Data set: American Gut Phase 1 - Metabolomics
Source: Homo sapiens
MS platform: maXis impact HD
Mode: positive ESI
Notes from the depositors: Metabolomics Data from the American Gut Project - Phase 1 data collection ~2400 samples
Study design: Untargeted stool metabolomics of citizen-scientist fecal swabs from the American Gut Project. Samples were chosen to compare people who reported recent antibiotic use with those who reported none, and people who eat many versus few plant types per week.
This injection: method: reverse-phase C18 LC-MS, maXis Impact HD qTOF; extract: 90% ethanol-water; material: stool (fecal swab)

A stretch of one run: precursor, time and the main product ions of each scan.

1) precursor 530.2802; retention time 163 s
m/z	相対強度
99.043	181
103.036	475
111.046	160
133.083	192
147.068	242
181.094	157
207.130	157
287.181	134
305.158	157
316.123	143
326.121	192
329.149	140
385.141	513
459.274	175
477.233	198
497.219	189
513.258	999
514.253	309

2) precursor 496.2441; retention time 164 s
m/z	相対強度
437.236	443
438.240	91
496.244	999

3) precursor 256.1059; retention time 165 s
m/z	相対強度
139.050	97
146.041	35
161.064	249
163.028	38
174.069	61
177.060	40
183.079	139
189.044	53
190.066	38
196.076	38
203.065	42
204.069	35
205.093	84
218.096	38
227.100	90
233.072	36
251.076	80
256.107	999

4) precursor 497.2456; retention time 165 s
m/z	相対強度
437.235	138
495.241	999
497.247	51

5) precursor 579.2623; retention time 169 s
m/z	相対強度
133.083	9
184.074	9
188.086	9
192.105	9
232.100	12
249.115	9
271.130	30
306.914	10
345.134	16
348.152	10
364.181	9
521.257	102
522.246	16
560.295	18
576.311	18
577.285	14
577.350	16
579.264	999

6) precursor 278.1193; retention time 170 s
m/z	相対強度
87.098	58
129.101	52
139.050	110
155.047	73
161.066	204
163.031	120
168.051	185
177.061	94
181.063	108
183.076	141
205.088	121
207.051	58
225.089	62
227.105	163
247.070	51
249.112	97
251.078	107
278.119	999

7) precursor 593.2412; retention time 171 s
m/z	相対強度
161.121	14
177.111	18
185.120	25
217.115	17
232.150	14
244.122	18
447.012	17
471.110	15
477.221	30
535.240	111
536.248	35
537.237	23
573.217	17
575.370	15
590.299	27
591.183	37
591.309	48
593.244	999

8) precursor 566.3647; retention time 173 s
m/z	相対強度
89.059	232
133.085	275
177.111	140
221.138	53
547.333	684
548.337	168
549.338	45
564.359	999
566.364	62

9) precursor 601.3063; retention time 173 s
m/z	相対強度
89.062	304
103.040	229
125.061	207
129.054	201
133.085	318
155.069	229
177.116	179
191.089	168
215.138	170
349.191	172
393.205	185
425.197	185
499.275	139
557.282	141
587.330	468
588.323	159
599.331	179
601.309	999

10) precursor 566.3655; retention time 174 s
m/z	相対強度
89.060	225
133.085	239
177.111	136
547.333	641
548.336	160
564.359	999
566.363	50

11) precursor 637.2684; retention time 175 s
m/z	相対強度
188.067	11
235.109	8
276.139	9
285.107	9
329.143	15
337.177	10
375.152	8
497.131	10
521.257	33
522.259	24
568.909	8
579.263	190
580.271	30
581.273	17
634.215	13
634.319	37
635.311	21
637.270	999

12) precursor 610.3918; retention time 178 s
m/z	相対強度
89.059	247
133.085	283
177.112	114
591.359	461
592.362	131
608.385	999
610.390	69

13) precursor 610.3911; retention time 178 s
m/z	相対強度
87.043	42
89.059	304
133.086	266
177.111	118
591.359	449
592.364	138
608.386	999
610.391	56

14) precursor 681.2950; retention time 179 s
m/z	相対強度
103.041	10
177.114	10
229.102	10
310.154	9
375.115	9
377.172	15
378.178	11
565.282	44
566.289	14
613.331	9
623.291	107
624.289	46
625.293	18
661.301	12
666.247	9
678.370	21
679.342	13
681.294	999

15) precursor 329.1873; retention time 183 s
m/z	相対強度
89.059	352
90.061	160
121.030	154
133.086	183
144.074	368
166.090	194
173.057	129
188.101	154
211.075	558
231.080	158
247.104	185
249.091	208
253.084	672
265.083	169
267.102	218
277.083	697
293.086	127
295.095	999

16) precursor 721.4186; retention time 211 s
m/z	相対強度
87.045	113
89.060	582
133.085	999
177.111	359
221.135	122
305.157	98
327.200	93
371.225	116
463.258	88
481.265	158
569.311	98
710.402	519
710.904	327
711.404	107
718.384	374
718.912	468
719.411	283
719.916	187

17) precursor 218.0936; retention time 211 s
m/z	相対強度
134.023	25
142.061	47
154.059	45
156.174	63
166.093	72
188.050	30
189.095	22
198.186	56
199.187	92
204.074	50
210.084	82
213.075	26
213.097	30
218.095	999

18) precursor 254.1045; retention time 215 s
m/z	相対強度
217.087	328
218.085	40
231.102	999
232.101	115
254.105	979

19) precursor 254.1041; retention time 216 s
m/z	相対強度
214.084	46
217.086	366
231.102	999
232.103	59
240.087	43
254.104	964

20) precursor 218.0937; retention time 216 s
m/z	相対強度
142.059	70
154.058	45
155.082	21
156.067	18
172.048	23
183.054	27
186.069	26
188.064	21
204.075	99
210.080	102
211.056	26
215.094	21
218.094	999

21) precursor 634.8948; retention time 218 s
m/z	相対強度
87.045	101
89.060	720
117.089	92
131.069	72
133.085	999
144.080	93
166.087	103
177.112	550
188.104	140
210.114	99
221.139	225
232.127	89
254.144	80
265.166	162
449.196	78
631.368	79
633.341	440
634.892	172

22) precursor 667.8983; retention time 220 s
m/z	相対強度
87.042	84
89.060	562
133.085	658
166.089	120
177.112	292
193.049	133
221.138	167
237.077	74
254.137	65
651.327	67
656.911	249
657.406	146
659.384	212
659.887	190
660.378	144
665.423	354
665.925	351
667.899	999

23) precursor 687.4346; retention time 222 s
m/z	相対強度
89.060	772
133.085	693
144.074	179
166.086	118
177.113	492
210.120	141
221.142	238
232.131	143
276.155	213
345.143	133
560.222	176
678.922	690
679.422	241
679.927	145
681.399	300
681.891	123
685.356	189
687.434	999

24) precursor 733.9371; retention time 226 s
m/z	相対強度
87.042	79
89.059	235
133.085	460
177.111	270
221.138	133
243.149	127
595.128	75
722.949	145
723.456	124
725.422	71
725.922	141
726.431	73
731.260	66
731.460	453
731.963	324
732.250	79
732.318	65
733.939	999

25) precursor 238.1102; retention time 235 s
m/z	相対強度
83.939	40
100.099	117
121.103	45
139.007	35
155.058	38
171.065	35
177.051	35
201.165	43
209.086	41
213.065	35
219.124	38
224.095	225
225.080	48
226.087	43
227.091	53
228.125	36
231.985	43
238.110	999

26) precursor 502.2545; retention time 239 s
m/z	相対強度
89.059	63
124.081	42
133.086	51
345.144	999
346.149	173
363.157	77
382.348	162

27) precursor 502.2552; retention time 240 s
m/z	相対強度
80.053	74
89.060	213
102.067	65
124.081	105
133.085	172
177.112	107
199.124	49
232.127	44
317.148	45
345.144	999
346.146	231
347.152	44
363.155	90
382.350	102

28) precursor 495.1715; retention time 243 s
m/z	相対強度
254.079	147
255.086	55
255.123	96
278.116	53
282.110	82
283.119	999
284.124	154
299.115	94
311.149	793
312.153	183
336.059	48
365.092	295
366.098	64
393.122	751
394.123	151
395.119	61
448.165	80
495.174	569

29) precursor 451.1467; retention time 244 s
m/z	相対強度
226.082	42
253.070	47
254.079	125
255.086	42
255.123	152
282.111	75
283.118	999
284.123	206
299.113	221
311.150	881
312.154	231
365.091	54
393.122	182
394.125	43
451.147	672

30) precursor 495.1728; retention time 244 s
m/z	相対強度
254.077	89
255.127	157
282.111	114
283.118	921
284.121	126
299.113	134
311.149	855
312.153	174
365.090	321
366.092	53
375.103	52
393.120	999
394.124	249
395.112	58
448.169	154
466.203	86
476.163	55
495.174	588

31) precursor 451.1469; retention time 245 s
m/z	相対強度
226.085	50
253.072	55
254.079	142
255.084	60
255.123	151
256.093	46
282.111	66
283.118	956
284.123	263
299.113	220
300.116	50
311.150	999
312.155	253
313.158	42
365.090	49
393.121	239
394.128	47
451.146	747

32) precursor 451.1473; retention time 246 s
m/z	相対強度
226.087	41
227.093	46
254.077	127
255.087	65
255.123	156
256.094	50
282.110	64
283.119	999
284.122	222
285.130	45
299.114	256
311.150	985
312.155	236
365.092	67
393.123	192
394.123	50
430.325	40
451.148	544

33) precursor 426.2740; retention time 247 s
m/z	相対強度
126.093	183
173.096	166
193.085	92
199.140	106
222.155	121
228.147	109
243.146	129
271.142	141
280.142	84
285.155	114
301.188	665
365.156	148
410.306	185
413.659	89
419.699	96
424.219	87
424.284	232
426.276	999

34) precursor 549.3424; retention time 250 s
m/z	相対強度
89.059	86
211.123	64
225.136	67
226.148	70
227.149	47
228.151	60
239.151	43
241.168	150
271.141	52
299.174	691
300.182	871
301.187	164
302.186	49
424.258	176
425.268	146
547.290	71
547.335	94
549.345	999

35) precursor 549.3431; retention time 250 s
m/z	相対強度
122.095	70
133.086	53
227.155	91
241.166	43
257.131	38
271.142	72
299.176	832
300.183	937
301.154	60
301.185	269
302.187	48
424.261	122
425.268	92
426.272	127
531.298	67
547.280	40
547.348	124
549.345	999

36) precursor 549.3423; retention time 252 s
m/z	相対強度
89.060	83
133.087	109
155.097	85
177.112	82
213.140	91
225.138	74
241.168	77
272.147	66
285.159	78
299.175	882
300.183	999
301.186	505
302.195	97
424.253	75
426.273	427
427.276	80
547.352	98
549.343	902

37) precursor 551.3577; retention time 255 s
m/z	相対強度
89.057	53
133.088	125
166.089	65
227.154	53
240.156	62
271.144	80
272.155	57
299.173	604
300.181	999
301.188	709
302.193	94
303.195	56
424.259	127
425.268	186
426.272	640
427.272	162
549.341	927
551.356	868

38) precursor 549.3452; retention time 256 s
m/z	相対強度
133.086	55
136.116	42
211.119	46
225.136	92
226.148	70
272.153	53
283.126	40
284.157	45
285.156	90
299.175	702
300.182	966
301.189	467
424.262	85
425.263	109
426.272	353
427.275	119
547.347	146
549.344	999

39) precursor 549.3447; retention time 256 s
m/z	相対強度
225.139	64
226.144	35
227.157	72
239.151	45
241.171	56
271.145	60
285.159	54
299.174	548
300.182	848
301.186	413
302.191	78
424.257	97
425.266	130
426.275	192
427.279	68
547.340	117
549.343	999

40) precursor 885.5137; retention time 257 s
m/z	相対強度
296.125	62
343.170	120
422.247	64
436.159	57
466.225	74
502.299	64
508.249	109
510.256	174
633.325	59
634.331	63
635.336	251
636.353	70
760.419	101
761.424	109
870.366	60
882.487	77
883.495	328
885.517	999

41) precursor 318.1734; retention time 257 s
m/z	相対強度
99.043	90
133.102	103
159.066	109
163.130	174
175.030	93
194.118	100
199.128	103
203.178	78
209.109	81
212.149	433
213.158	109
232.209	81
258.153	999
259.151	177
260.153	187
272.175	283
299.244	106
318.174	685

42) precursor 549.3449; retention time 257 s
m/z	相対強度
164.071	24
212.131	25
225.139	67
227.149	30
241.168	44
299.175	501
300.182	575
301.187	340
302.190	56
424.259	82
425.264	84
426.275	183
427.273	42
546.347	23
547.312	52
547.356	45
549.343	999

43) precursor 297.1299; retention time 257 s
m/z	相対強度
86.097	71
95.085	104
119.083	50
126.091	82
146.104	54
150.089	59
183.077	50
191.090	52
207.824	86
235.135	68
237.109	91
251.112	75
267.146	61
280.134	59
287.131	61
295.151	95
295.181	55
297.130	999

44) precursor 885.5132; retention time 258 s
m/z	相対強度
81.071	83
117.067	66
343.167	232
421.130	65
466.234	66
468.246	89
508.240	86
510.273	92
591.323	78
633.326	96
635.349	252
636.353	92
759.424	86
760.427	176
761.444	118
881.394	87
883.496	407
885.511	999

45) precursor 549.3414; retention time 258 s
m/z	相対強度
212.128	30
225.139	39
227.154	56
271.143	67
272.149	59
285.155	34
299.113	32
299.174	693
300.181	673
301.189	361
302.189	68
424.252	80
425.267	157
426.274	243
427.279	71
547.318	114
547.373	40
549.344	999

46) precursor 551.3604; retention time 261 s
m/z	相対強度
126.091	55
133.084	93
180.106	35
227.152	41
228.163	42
271.141	37
299.175	38
300.183	149
301.191	479
302.193	91
319.209	49
426.276	562
427.276	226
428.282	66
548.349	71
549.334	76
549.368	88
551.357	999

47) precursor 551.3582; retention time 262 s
m/z	相対強度
133.088	50
166.082	41
168.106	30
273.152	29
293.198	33
300.186	47
301.192	287
302.197	73
379.248	29
426.273	411
427.277	231
479.247	29
520.285	29
548.292	57
548.357	27
549.301	52
549.374	80
551.359	999

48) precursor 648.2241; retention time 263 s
m/z	相対強度
89.058	38
121.100	25
162.053	81
183.137	25
190.091	27
281.047	20
283.119	112
284.126	39
299.113	24
311.152	75
312.156	53
344.148	24
347.103	20
377.126	129
640.381	28
645.220	62
646.215	38
648.224	999

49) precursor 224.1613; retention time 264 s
m/z	相対強度
93.071	60
119.045	47
125.094	52
126.053	75
129.070	96
161.972	54
163.147	72
182.108	98
200.970	60
209.008	106
224.165	999

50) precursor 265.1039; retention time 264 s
m/z	相対強度
115.052	41
115.108	43
121.064	50
143.034	46
146.056	36
147.111	40
169.121	38
187.070	46
200.997	35
203.094	43
209.107	35
224.167	66
225.164	45
229.124	50
241.086	36
249.123	35
250.887	60
265.104	999

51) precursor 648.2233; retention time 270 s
m/z	相対強度
83.047	17
89.062	32
162.053	77
193.039	19
210.112	19
255.085	22
272.098	19
273.100	21
283.118	209
284.127	25
296.128	18
299.113	45
311.152	80
312.152	69
331.084	45
377.128	150
378.118	27
648.224	999

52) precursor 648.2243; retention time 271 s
m/z	相対強度
125.098	20
133.082	20
162.053	76
177.115	17
221.141	17
253.074	16
273.119	19
283.117	62
284.124	35
311.148	61
312.159	57
313.165	22
331.083	19
377.127	124
378.134	21
633.282	17
646.356	18
648.224	999

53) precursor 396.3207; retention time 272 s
m/z	相対強度
87.093	79
123.080	44
123.117	48
161.097	88
175.114	42
189.087	46
202.152	45
203.146	44
227.181	53
258.180	37
300.283	37
330.264	38
337.161	45
359.275	42
360.260	45
377.282	347
378.289	68
396.326	999

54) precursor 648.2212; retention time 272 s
m/z	相対強度
89.059	86
99.076	95
133.085	205
162.055	90
175.026	79
223.120	82
243.076	161
283.116	203
284.127	176
301.159	123
312.155	154
343.169	84
377.130	227
532.287	77
560.629	101
645.253	95
645.897	101
648.223	999

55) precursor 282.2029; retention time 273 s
m/z	相対強度
85.024	57
89.060	38
93.069	40
108.053	40
118.070	38
121.101	44
145.102	53
153.123	42
156.027	75
157.026	38
177.124	71
208.042	57
229.111	51
253.188	44
258.918	47
262.117	62
279.138	53
282.205	999

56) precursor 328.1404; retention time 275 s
m/z	相対強度
113.058	123
147.014	102
157.100	106
175.066	116
184.170	112
205.100	174
208.099	324
238.107	249
249.138	112
253.111	112
261.191	106
291.141	119
298.127	320
299.138	191
305.133	119
326.187	215
326.232	133
328.143	999

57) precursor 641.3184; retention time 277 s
m/z	相対強度
133.087	155
149.132	132
177.113	148
257.132	183
273.157	118
299.141	130
301.157	574
302.159	150
310.152	150
329.155	173
395.803	130
429.167	187
431.187	187
516.233	999
517.237	409
638.291	268
639.302	127
641.316	458

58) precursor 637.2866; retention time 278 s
m/z	相対強度
89.059	58
214.141	52
231.111	51
255.115	56
257.128	113
273.161	98
288.147	67
301.154	790
302.158	143
303.123	95
303.164	62
317.156	57
328.142	53
329.158	70
371.160	52
429.165	131
431.203	53
637.288	999

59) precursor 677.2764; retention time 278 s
m/z	相対強度
284.125	47
301.153	999
302.157	197
312.155	133
313.161	52
331.086	65
377.126	364
378.129	80
379.118	51

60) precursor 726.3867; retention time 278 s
m/z	相対強度
89.060	90
131.071	90
265.161	155
300.183	94
309.122	124
339.148	116
344.170	150
353.165	89
399.166	170
416.197	356
417.190	151
458.208	118
541.281	288
542.278	90
599.234	94
666.369	205
724.362	166
726.385	999

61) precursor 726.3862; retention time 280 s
m/z	相対強度
105.049	136
154.086	232
287.175	152
299.166	147
315.141	138
345.122	158
384.221	122
416.198	415
431.276	144
527.284	166
541.271	518
542.274	260
601.299	310
666.372	174
667.363	241
691.375	152
723.895	136
726.389	999

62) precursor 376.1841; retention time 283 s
m/z	相対強度
151.128	163
168.103	265
180.098	451
204.101	195
250.152	446
251.046	232
255.179	190
284.120	274
312.156	999
313.146	270
317.201	163
331.080	321
344.145	242
346.237	186
349.097	186
359.213	190
361.275	190
374.236	195

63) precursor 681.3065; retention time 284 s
m/z	相対強度
180.101	999
181.104	151
284.128	63
305.185	568
306.188	81
312.156	136
331.087	54
349.094	43
377.128	545
378.129	144
379.129	48
681.311	101

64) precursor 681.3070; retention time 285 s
m/z	相対強度
180.101	999
181.106	145
215.127	55
305.185	612
306.187	118
312.159	82
377.128	454
681.305	109

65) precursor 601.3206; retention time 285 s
m/z	相対強度
117.049	38
179.120	42
180.103	39
183.108	53
212.095	55
229.131	64
260.119	39
271.140	66
274.251	39
287.134	41
289.154	359
306.128	39
332.198	41
567.327	55
598.372	44
598.396	51
599.275	145
601.324	999

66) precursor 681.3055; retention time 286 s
m/z	相対強度
119.086	59
126.087	89
133.086	56
180.100	999
181.103	131
215.126	217
283.116	65
284.125	56
305.184	773
306.187	224
312.159	118
331.090	91
332.097	56
344.149	74
377.127	616
378.128	59
582.263	73
681.308	177

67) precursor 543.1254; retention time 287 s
m/z	相対強度
255.147	126
422.243	329
423.103	42
425.110	40
452.108	61
482.117	47
541.126	999
541.256	55
543.122	580

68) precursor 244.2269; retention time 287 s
m/z	相対強度
76.040	517
99.117	535
135.081	446
165.965	464
190.092	481
198.220	999
199.119	589
212.094	357
225.141	500
225.894	517
226.213	392

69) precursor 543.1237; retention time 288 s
m/z	相対強度
243.145	58
255.147	208
348.203	41
360.167	41
377.251	45
420.228	41
422.245	485
452.098	68
541.127	999
541.269	104
543.125	477

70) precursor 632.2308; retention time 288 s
m/z	相対強度
87.046	123
164.078	104
199.128	114
205.077	93
227.082	79
247.062	83
283.120	208
311.145	81
347.092	73
373.384	81
377.125	307
378.125	116
487.275	79
570.393	73
601.856	75
629.303	87
630.293	87
632.229	999

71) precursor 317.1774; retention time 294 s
m/z	相対強度
95.087	598
121.061	999
123.120	500
132.095	343
135.119	353
145.094	333
147.078	323
152.075	333
163.151	480
181.159	304
184.073	539
220.273	323
228.233	313
245.198	333
254.197	294
288.193	343
315.165	480
317.173	392

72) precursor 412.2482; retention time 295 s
m/z	相対強度
147.061	95
173.095	202
179.121	110
199.146	126
216.058	129
240.234	148
241.162	142
269.193	132
271.228	999
272.229	243
278.093	135
305.228	110
351.186	176
377.672	148
394.227	113
395.291	142
410.169	101
412.245	300

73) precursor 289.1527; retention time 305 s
m/z	相対強度
95.083	85
108.088	78
116.070	205
122.083	160
125.063	111
161.129	94
229.128	101
242.248	775
254.245	94
255.148	98
256.863	91
262.977	78
266.167	98
269.165	130
272.208	75
272.262	143
287.262	78
289.152	999

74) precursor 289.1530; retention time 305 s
m/z	相対強度
85.106	145
88.073	111
116.064	77
120.062	126
120.960	84
146.108	130
166.104	103
227.179	84
227.256	103
231.209	80
233.223	100
241.069	88
242.242	655
243.140	100
243.249	210
270.229	153
272.172	111
289.154	999
